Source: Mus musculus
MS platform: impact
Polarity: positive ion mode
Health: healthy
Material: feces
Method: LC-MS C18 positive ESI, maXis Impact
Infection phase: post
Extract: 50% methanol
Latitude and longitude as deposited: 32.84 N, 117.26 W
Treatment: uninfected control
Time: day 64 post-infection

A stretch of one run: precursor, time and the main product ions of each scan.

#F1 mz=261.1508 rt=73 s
84.0492:100 84.0854:10 86.1010:85 102.0591:22 130.0874:9 132.1060:60 136.0806:7 143.1216:21 197.1325:37 243.1389:10

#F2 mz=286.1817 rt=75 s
118.0681:14 130.0683:10 132.0851:13 144.0845:28 146.0640:100 147.0683:13 157.0803:10 159.0955:12 188.0742:86 189.0788:14

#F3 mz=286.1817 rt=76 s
118.0692:16 130.0700:10 132.0857:18 144.0848:32 146.0643:100 147.0665:11 159.0954:22 170.0629:13 188.0739:98 189.0795:11

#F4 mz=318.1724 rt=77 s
84.0493:13 86.1017:100 124.0436:17 130.0898:17 141.1051:14 143.1219:53 173.1322:15 201.1240:19 217.1225:15 221.0625:19

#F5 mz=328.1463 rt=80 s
84.0859:10 110.0736:10 120.0865:9 132.0846:100 133.0891:7 150.0944:14 167.0866:8 178.0915:32 179.0972:8 185.0964:7

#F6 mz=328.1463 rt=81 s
70.0695:6 84.0860:9 110.0753:15 120.0858:10 132.0850:100 133.0890:9 136.0804:7 150.0963:10 178.0910:25 215.1436:13

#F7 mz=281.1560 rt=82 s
72.0861:66 84.0855:15 91.0597:11 119.0528:16 123.0485:17 136.0796:100 147.1169:9 151.0654:12 165.0578:40 182.0856:23

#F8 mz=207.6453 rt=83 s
70.0714:6 84.0874:6 107.0530:5 128.0527:5 134.0647:6 144.0480:50 146.0634:9 148.0431:14 162.0584:100 163.0617:7

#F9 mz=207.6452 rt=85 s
84.0860:17 86.1023:5 116.0545:5 129.1057:5 134.0646:15 144.0484:50 146.0649:7 148.0437:20 162.0590:100 163.0629:12

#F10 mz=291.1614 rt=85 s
84.0843:7 86.0650:100 86.1017:37 87.0677:9 110.0765:7 120.0826:10 132.0696:66 136.0796:7 143.1213:10 159.0943:7

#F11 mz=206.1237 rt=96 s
70.0699:9 86.1017:6 89.0430:6 107.0538:14 116.0522:9 134.0630:10 144.0490:44 146.0643:5 148.0433:14 162.0577:100

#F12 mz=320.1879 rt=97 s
86.1009:25 98.0640:22 116.0748:100 130.0696:18 132.0846:28 143.0851:18 144.0852:29 159.0958:84 161.0951:33 233.1520:18

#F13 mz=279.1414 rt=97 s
84.0880:9 86.1008:8 91.0591:21 100.0797:9 116.0741:28 119.0532:22 123.0836:12 136.0797:100 137.0821:8 249.0344:8

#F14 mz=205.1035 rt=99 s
115.0585:17 118.0690:100 130.0690:20 132.0844:27 142.0691:20 143.0767:40 144.0843:39 146.0641:97 159.0951:20 170.0648:18

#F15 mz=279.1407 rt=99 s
70.0712:6 91.0583:17 100.0803:23 110.0749:9 116.0733:28 118.0898:17 119.0524:15 123.0831:9 136.0801:100 137.0832:14

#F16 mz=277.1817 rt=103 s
84.0845:11 86.1021:11 91.0592:29 100.0796:74 116.0764:27 118.0902:67 119.0530:30 120.0846:10 128.0752:12 136.0801:100

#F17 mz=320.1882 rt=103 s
86.0998:15 116.0739:100 132.0839:9 132.1059:24 143.0857:19 144.0872:15 159.0885:12 161.0958:39 189.0896:11 233.1536:13

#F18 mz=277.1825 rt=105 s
70.0709:16 82.0706:10 91.0594:15 100.0803:81 110.0753:9 116.0740:24 118.0900:69 119.0545:23 120.0847:14 136.0792:100

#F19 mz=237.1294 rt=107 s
84.0872:10 86.1017:7 103.0587:18 120.0848:100 121.0873:4 123.0607:6 147.1182:6 166.0874:16

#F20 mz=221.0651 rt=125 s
107.0643:23 108.0723:74 120.0836:4 159.0839:5 168.0626:4 169.0668:12 185.0852:88 186.0932:100 187.0961:5 221.0616:22

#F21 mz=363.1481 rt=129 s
86.0400:11 86.1015:9 120.0853:8 167.1101:9 233.0972:10 260.1055:35 261.1091:7 278.1172:47 304.0956:100 305.0966:15

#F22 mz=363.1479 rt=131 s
86.0390:12 86.1024:5 120.0863:6 150.0581:6 232.1115:8 260.1057:40 278.1172:31 279.1167:5 304.0962:100 305.0963:13

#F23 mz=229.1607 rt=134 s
69.0745:5 70.0718:32 84.0843:6 86.1013:69 87.1052:3 110.0750:7 116.0751:100

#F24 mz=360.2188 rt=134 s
84.0863:8 86.0400:12 86.1010:30 148.0637:12 150.0580:8 185.1692:18 260.1055:33 278.1180:40 304.0960:100 305.0995:10

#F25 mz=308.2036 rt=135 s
84.0863:9 120.0846:10 129.1059:18 130.0919:10 137.1118:45 221.1681:21 262.1917:10 264.2081:28 266.1898:24 308.1996:100

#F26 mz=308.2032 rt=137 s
100.0801:15 110.0764:14 120.0847:21 129.1081:17 136.0793:13 137.1115:100 221.1694:41 262.1951:27 264.2093:63 266.1896:46

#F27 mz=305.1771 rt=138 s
82.0705:10 84.0854:13 86.1007:10 100.0800:100 130.0897:11 137.1111:38 146.0852:48 221.1683:15 259.1685:12 264.2098:20

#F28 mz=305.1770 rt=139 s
86.1018:14 100.0803:100 132.1049:8 137.1116:27 145.1024:8 146.0859:28 221.1703:7 259.1670:7 264.2103:12 266.1906:8

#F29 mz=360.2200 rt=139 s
72.0854:40 86.1016:100 87.1047:16 116.0760:13 130.0543:13 143.1214:30 148.0646:50 185.1684:73 261.1470:23 304.0929:13

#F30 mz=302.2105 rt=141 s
72.0869:34 84.0866:20 86.1010:79 100.0803:100 102.0954:58 123.1204:26 132.1070:25 145.1018:23 146.0859:28 185.1693:21

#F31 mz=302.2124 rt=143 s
72.0868:23 74.0649:23 86.1007:67 100.0803:100 102.0947:21 132.1050:25 145.1009:40 146.0849:17 185.1693:18 203.1434:16

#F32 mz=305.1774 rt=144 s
82.0696:8 86.1008:9 100.0801:100 132.1060:15 137.1111:17 145.1007:15 146.0852:35 221.1692:7 259.1693:9 264.2090:10

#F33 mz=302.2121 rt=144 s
74.0660:9 82.0704:8 86.1010:27 100.0802:100 110.0664:7 127.0917:7 132.1063:21 145.1010:31 146.0849:26 187.1121:10

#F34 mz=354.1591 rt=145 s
107.9980:8 110.0753:8 118.0353:11 130.0355:8 136.0790:7 147.0626:100 148.0644:6 149.0597:6 224.0919:19 336.1434:11

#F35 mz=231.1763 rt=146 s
70.0708:35 72.0863:100 84.0856:9 86.1011:67 87.1055:5 116.0749:85 117.0782:6 132.1062:10 147.1175:4 185.0766:4

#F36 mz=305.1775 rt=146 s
86.1014:14 100.0802:100 101.0804:7 132.1060:18 137.1110:15 145.1010:22 146.0854:33 221.1685:8 259.1675:8 264.2095:14

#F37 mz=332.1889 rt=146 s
84.0490:40 86.1011:76 102.0591:100 130.0903:40 132.1060:52 155.0859:45 173.0959:83 187.1111:18 197.1321:28 243.1357:25

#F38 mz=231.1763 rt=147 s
70.0702:23 72.0863:100 73.0903:4 84.0862:5 86.1013:51 87.1044:5 116.0750:74 117.0778:5 130.0899:4 132.1059:10

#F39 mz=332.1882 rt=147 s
84.0495:27 86.1006:34 102.0594:60 130.0906:100 132.1060:45 155.0859:29 173.0955:68 175.1115:24 197.1313:24 243.1374:19

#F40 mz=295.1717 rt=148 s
84.0858:18 86.1016:100 110.0764:17 123.0467:12 130.0898:19 136.0793:39 137.0630:40 147.1161:12 165.0575:13 182.0851:11

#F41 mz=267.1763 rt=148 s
84.0844:7 110.0739:6 120.0845:12 129.1054:5 130.0912:5 137.0636:100 138.0672:5 140.0748:5 179.0744:7 250.1478:14

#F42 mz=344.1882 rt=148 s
70.0707:33 86.1014:56 110.0751:35 116.0747:90 129.1069:42 136.0791:100 171.0802:31 196.0651:27 231.0999:82 239.1424:34

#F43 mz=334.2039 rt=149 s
74.0662:14 86.1015:23 102.0592:41 130.0904:100 132.1061:34 155.0859:18 173.0955:36 175.1112:30 197.1325:16 233.1536:19

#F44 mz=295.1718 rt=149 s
70.0723:12 84.0854:28 86.1015:100 120.0852:15 129.1070:13 130.0898:20 136.0796:45 137.0639:26 165.0567:21 182.0851:11

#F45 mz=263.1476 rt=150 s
70.0707:22 84.0859:10 110.0752:11 120.0841:19 142.0694:19 144.0842:13 146.0643:14 170.0638:100 171.0665:12 188.0743:41

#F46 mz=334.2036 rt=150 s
74.0653:18 86.1015:17 102.0596:20 112.0798:15 130.0904:100 132.1058:23 157.1013:13 173.0963:17 175.1116:31 233.1519:16

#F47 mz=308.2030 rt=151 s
137.1117:58 138.1130:5 220.1837:7 221.1674:26 222.1721:5 262.1933:9 264.2096:45 265.2130:8 266.1893:24 308.1994:100

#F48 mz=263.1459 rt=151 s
70.0703:21 84.0859:11 86.1035:8 110.0759:11 115.0578:7 120.0845:19 142.0693:20 170.0645:100 171.0668:15 188.0755:21

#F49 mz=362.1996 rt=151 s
84.0498:21 86.1017:30 102.0590:28 132.1062:35 140.0746:86 158.0856:26 185.0944:27 197.1301:24 203.1062:100 243.1358:21

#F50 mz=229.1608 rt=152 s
70.0707:32 72.0860:18 86.1012:44 110.0733:3 113.1112:3 116.0747:100 117.0773:4 123.0489:4 141.1068:3 149.0638:7

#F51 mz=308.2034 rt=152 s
137.1115:67 138.1143:6 220.1834:8 221.1683:28 222.1997:5 262.1938:12 264.2096:50 265.2123:6 266.1896:25 308.1995:100

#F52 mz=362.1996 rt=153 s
84.0490:26 86.1016:39 102.0599:26 132.1046:32 140.0748:77 158.0846:31 185.0950:31 203.1066:100 231.1006:23 243.1378:24

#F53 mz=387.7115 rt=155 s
84.0497:26 86.1018:37 102.0599:25 129.1062:27 132.1066:31 147.1171:36 159.0803:29 187.0752:25 201.1283:24 244.1684:100

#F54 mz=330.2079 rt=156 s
70.0705:44 86.1011:69 110.0751:47 116.0751:21 152.0744:36 169.1008:24 173.0965:29 198.0798:35 217.1226:100 282.1833:20

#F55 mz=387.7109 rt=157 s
70.0703:30 86.1016:42 102.0594:35 110.0765:30 132.1053:32 147.1173:41 159.0803:42 185.0962:26 187.0762:37 244.1693:100

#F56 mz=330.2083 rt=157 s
70.0713:30 72.0853:18 86.1018:36 110.0758:29 152.0746:36 169.1005:18 173.0949:20 198.0785:21 217.1221:100 229.1575:23

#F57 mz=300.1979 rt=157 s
70.0712:46 84.0860:29 86.1006:27 110.0757:39 116.0754:30 129.1066:23 130.0896:19 141.1057:23 187.1115:16 229.1585:100

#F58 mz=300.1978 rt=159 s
70.0700:46 84.0860:22 86.1005:29 110.0749:18 116.0755:11 129.1060:11 130.0917:12 141.1061:27 187.1118:9 229.1578:100

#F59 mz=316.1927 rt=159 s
70.0705:71 84.0851:20 86.1014:32 110.0757:23 116.0749:24 129.1057:32 130.0904:21 157.1007:69 215.1446:20 229.1586:100

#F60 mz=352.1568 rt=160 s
84.0862:17 102.0594:24 110.0760:20 120.0850:100 136.0792:22 141.0708:32 143.1221:27 159.0800:24 162.0570:20 166.0895:43

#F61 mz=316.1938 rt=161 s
70.0709:68 72.0863:23 84.0856:16 86.1014:24 116.0756:23 157.1006:44 169.1375:18 173.1319:29 215.1432:100 229.1582:80

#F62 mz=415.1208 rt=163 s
144.0482:1 162.0588:100 163.0619:10 190.0535:17 191.0566:2 208.0638:53 209.0668:6

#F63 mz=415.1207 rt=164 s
144.0484:1 162.0588:100 163.0620:10 190.0533:21 191.0568:2 208.0638:43 209.0673:5

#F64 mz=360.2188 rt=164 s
70.0705:32 84.0495:13 84.0852:13 86.1012:100 162.0600:8 181.1003:50 199.1846:23 209.0966:27 229.1580:33 247.1308:13

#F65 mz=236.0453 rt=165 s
70.0713:11 84.0865:16 86.1012:15 110.0759:20 134.0652:21 144.0471:18 162.0592:100 163.0620:11 202.0223:14 220.0306:11

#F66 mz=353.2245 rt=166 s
84.0859:22 110.0762:15 136.0795:18 162.0577:13 165.1061:75 248.1786:38 249.1644:14 294.1871:27 336.1948:100 353.2202:37

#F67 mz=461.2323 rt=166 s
86.1016:52 102.0594:36 132.1061:43 162.0588:39 173.0956:70 187.1114:32 187.1484:100 201.0902:47 243.1373:55 245.1183:41

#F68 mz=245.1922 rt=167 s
69.0756:9 70.0711:5 84.0854:11 86.1014:100 87.1049:6 110.0758:6 120.0856:6 130.0914:5 162.0590:15 238.0415:4

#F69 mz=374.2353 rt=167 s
84.0843:10 86.1014:100 110.0750:11 120.0849:9 129.1068:8 130.0536:9 136.0795:11 148.0647:19 199.1843:30 261.1485:24

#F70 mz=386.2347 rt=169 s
86.1011:4 95.0646:6 110.0758:56 111.0779:5 156.0810:30 229.1603:5 340.2248:45 341.2244:9 342.2420:5 386.2306:100

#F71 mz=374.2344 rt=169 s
84.0859:29 86.1019:100 110.0736:29 120.0855:36 129.1068:35 130.0898:25 136.0795:44 147.1173:27 199.1843:25 229.1588:26

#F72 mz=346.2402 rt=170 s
72.0856:12 84.0849:12 86.1012:100 110.0758:14 129.1064:12 130.0900:12 147.1180:11 171.1522:14 199.1835:32 215.1417:11

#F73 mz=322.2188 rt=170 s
86.1015:5 151.1270:47 152.1300:5 234.2001:6 235.1839:20 276.2094:10 278.2247:43 279.2284:7 280.2040:18 322.2150:100

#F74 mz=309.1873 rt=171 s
84.0857:36 86.1010:24 107.0542:75 110.0741:27 129.1058:34 130.0904:28 147.1170:40 206.1213:100 292.1586:56 301.1892:24

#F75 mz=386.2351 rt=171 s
70.0710:24 84.0854:31 86.1012:26 110.0759:100 114.0706:19 129.1068:24 136.0799:23 156.0811:43 229.1331:22 340.2240:46

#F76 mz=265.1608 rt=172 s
72.0862:25 103.0588:13 116.0748:18 120.0851:100 121.0876:10 145.0322:28 149.0644:8 166.0896:11 177.0586:42 221.0594:9

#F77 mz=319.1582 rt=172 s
132.0484:8 151.1267:10 231.0800:28 233.1420:9 259.1218:36 277.1324:100 278.1347:12 278.2245:10 284.1169:17 302.1278:35

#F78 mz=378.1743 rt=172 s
70.0709:31 72.0860:15 116.0749:47 120.0849:100 136.0794:19 171.1536:21 216.0900:14 231.1009:23 234.1258:36 279.1364:73

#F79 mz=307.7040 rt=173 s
84.0854:23 86.1012:40 110.0752:100 120.0848:26 129.1061:27 130.0904:30 147.1167:25 176.0853:32 221.1052:29 267.1115:33

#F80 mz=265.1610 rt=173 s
70.0707:4 72.0862:26 103.0583:11 116.0748:14 120.0848:100 121.0877:10 166.0903:8 177.0675:6 221.0594:11 247.0741:4

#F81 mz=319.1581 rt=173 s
86.1018:7 151.0645:6 159.1167:7 231.0796:25 233.1424:9 259.1217:36 277.1324:100 278.1346:11 284.1164:14 302.1270:32

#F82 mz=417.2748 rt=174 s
70.0712:37 72.0859:44 86.1012:99 110.0756:38 136.0789:100 171.1526:81 199.1474:34 201.1278:39 229.1214:35 229.1567:39

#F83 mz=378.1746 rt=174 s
70.0708:47 86.1016:37 110.0764:53 120.0852:100 136.0793:45 159.0958:30 171.1546:26 231.1025:39 234.1263:31 279.1354:53

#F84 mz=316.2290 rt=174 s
86.1014:50 110.0753:34 114.0958:21 120.0849:25 159.1165:33 173.1317:23 231.0788:34 259.1223:41 277.1325:100 302.1268:31

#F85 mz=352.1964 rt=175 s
84.0853:22 86.1012:100 110.0757:25 129.1059:30 130.0906:23 136.0795:72 143.1225:53 165.0587:30 182.0845:53 201.1274:26

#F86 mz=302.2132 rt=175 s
70.0702:12 84.0858:12 86.1011:100 110.0754:28 120.0845:14 130.0900:17 144.1056:20 147.1156:12 157.1377:72 195.0934:13

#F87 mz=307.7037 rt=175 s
86.1017:61 110.0756:100 127.0908:52 129.1062:48 130.0906:52 146.0310:46 147.1179:50 187.1475:48 244.1692:64 301.1894:50

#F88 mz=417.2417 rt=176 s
86.1011:100 110.0759:26 127.0911:24 129.1058:25 136.0786:25 143.1219:32 159.0807:27 201.1275:32 215.1433:34 229.1570:32

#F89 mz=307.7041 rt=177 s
70.0707:61 86.1011:37 110.0756:100 112.0915:34 176.0853:38 187.1481:36 203.0381:39 221.1069:30 244.1686:33 267.1132:30

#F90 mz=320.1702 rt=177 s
72.0863:21 86.1016:36 110.0754:22 114.0956:17 120.0850:18 136.0805:18 156.0791:13 159.1170:100 173.1327:16 277.1323:22

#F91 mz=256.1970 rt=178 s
96.0848:3 108.0874:3 110.0756:3 122.1012:2 192.1787:4 220.1726:42 221.1767:4 238.1831:68 239.1868:8 256.1940:100

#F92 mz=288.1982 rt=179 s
72.0858:33 86.1016:21 110.0762:5 120.0852:4 129.1064:100 130.0913:4 130.1093:7 132.1062:6 143.1221:13 157.1016:4

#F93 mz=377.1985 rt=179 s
86.1015:17 99.0483:16 117.0589:49 130.0537:16 136.0792:21 188.0954:14 200.0951:23 202.1103:21 215.1417:17 218.1055:100

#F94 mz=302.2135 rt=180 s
72.0863:54 84.0858:12 86.1012:62 110.0752:26 130.0903:12 143.1223:100 144.1060:24 157.1377:34 195.0947:29 285.1283:12

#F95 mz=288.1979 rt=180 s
72.0857:38 84.0860:16 86.1012:45 110.0757:19 120.0841:16 129.1060:100 130.0898:13 132.1066:13 170.1003:44 216.1048:15

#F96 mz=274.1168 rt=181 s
91.0591:39 105.0744:100 109.0696:18 119.0534:13 133.0691:46 135.0840:8 137.0642:19 151.0798:40 161.0632:14 179.0730:17

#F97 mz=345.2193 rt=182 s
72.0868:46 86.1018:33 127.0906:27 141.1062:31 142.0913:40 166.0906:40 169.1015:33 187.1121:100 201.1283:30 212.0958:38

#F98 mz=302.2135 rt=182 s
72.0866:41 84.0857:39 86.1013:100 110.0749:54 120.0854:31 130.0912:28 132.1064:44 143.1225:57 147.1169:25 157.1388:46

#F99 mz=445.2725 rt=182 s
70.0702:34 72.0862:36 86.1014:100 110.0764:26 136.0799:68 171.1528:51 189.0907:27 199.1495:26 201.1268:36 263.1418:45

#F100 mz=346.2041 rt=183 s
72.0871:51 86.1019:60 132.1059:37 141.1064:32 166.0897:24 169.1020:29 187.1120:86 201.1275:100 212.0945:25 247.1315:33

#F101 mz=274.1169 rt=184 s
86.1011:20 91.0583:27 105.0739:100 110.0749:22 119.0525:19 133.0686:38 137.0652:26 146.1196:22 151.0796:54 179.0728:17

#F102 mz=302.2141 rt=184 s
72.0865:88 86.1014:79 110.0754:40 132.0860:32 132.1055:94 143.1226:74 146.0641:45 159.0951:61 188.0743:100 203.1435:45

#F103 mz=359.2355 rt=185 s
72.0861:58 86.1020:100 110.0747:34 117.1062:37 129.1052:36 132.1064:74 197.1326:77 201.1279:36 242.1540:98 243.1381:65

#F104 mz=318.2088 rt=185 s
72.0859:47 86.1017:77 110.0759:37 113.0754:33 120.0850:49 132.1061:100 159.1171:40 162.0591:25 173.1317:66 219.1375:73

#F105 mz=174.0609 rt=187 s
91.0598:9 95.0560:3 104.0538:10 118.0696:5 128.0534:100 129.0528:15 130.0523:2 130.0687:4 132.0487:33 146.0643:67

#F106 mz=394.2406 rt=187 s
70.0709:38 72.0867:12 86.1013:65 116.0747:14 120.0844:31 136.0801:43 167.0866:20 185.1697:26 279.1364:100 280.1415:19

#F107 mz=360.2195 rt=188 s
72.0865:61 84.0493:26 86.1013:41 102.0594:46 120.0852:17 132.1063:78 197.1323:80 201.1268:91 229.1213:30 243.1377:100

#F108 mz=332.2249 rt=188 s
72.0856:98 74.0655:54 86.1016:73 123.0486:44 127.0905:47 128.1122:69 132.1069:94 173.1322:99 187.1484:61 233.1532:100

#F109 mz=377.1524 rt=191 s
86.1011:4 120.0854:8 172.0903:18 198.0705:4 200.0864:8 216.0799:13 243.0912:100 244.0943:14 359.1384:5 377.1490:34

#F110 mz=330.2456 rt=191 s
70.0706:8 72.0865:42 84.0857:7 86.1016:100 110.0756:7 185.1690:72 186.1725:7 213.1628:11 231.1749:28 268.1310:7

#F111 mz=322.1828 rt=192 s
72.0861:25 86.1019:41 104.0572:31 110.0763:38 120.0854:100 129.1069:72 132.1063:27 143.1221:37 166.0908:36 191.0904:24

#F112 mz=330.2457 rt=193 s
70.0707:18 72.0865:42 84.0846:17 86.1013:100 110.0759:24 136.0777:22 169.1371:19 171.1540:23 185.1694:57 231.1749:26

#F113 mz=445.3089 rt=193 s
86.1013:100 120.0848:30 136.0796:17 157.1376:15 185.1687:64 197.1325:15 199.1858:20 213.1625:29 215.1428:28 233.1534:16

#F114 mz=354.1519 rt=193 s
120.0851:38 130.0696:63 134.0638:25 136.0799:54 150.0592:100 152.0744:100 163.0911:54 225.0901:39 249.1059:35 281.1307:40

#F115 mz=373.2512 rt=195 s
86.1011:100 110.0762:48 129.0697:46 147.1170:29 169.1375:29 171.1168:30 196.1477:53 197.1332:61 228.0497:29 243.0900:48

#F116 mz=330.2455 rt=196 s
72.0863:100 86.1017:21 110.0766:11 120.0854:9 132.1064:15 164.0750:18 165.0779:14 171.1536:93 199.1477:10 231.1731:21

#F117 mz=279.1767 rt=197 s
84.0862:10 86.1017:100 103.0600:8 110.0742:9 120.0854:83 131.0530:5 163.0804:6 164.0725:5 166.0898:17 191.0730:11

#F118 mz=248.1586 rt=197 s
84.0857:13 107.0536:13 112.1160:22 113.0752:11 120.0613:10 131.0532:11 155.1219:59 210.0702:15 225.0944:100 226.0977:13
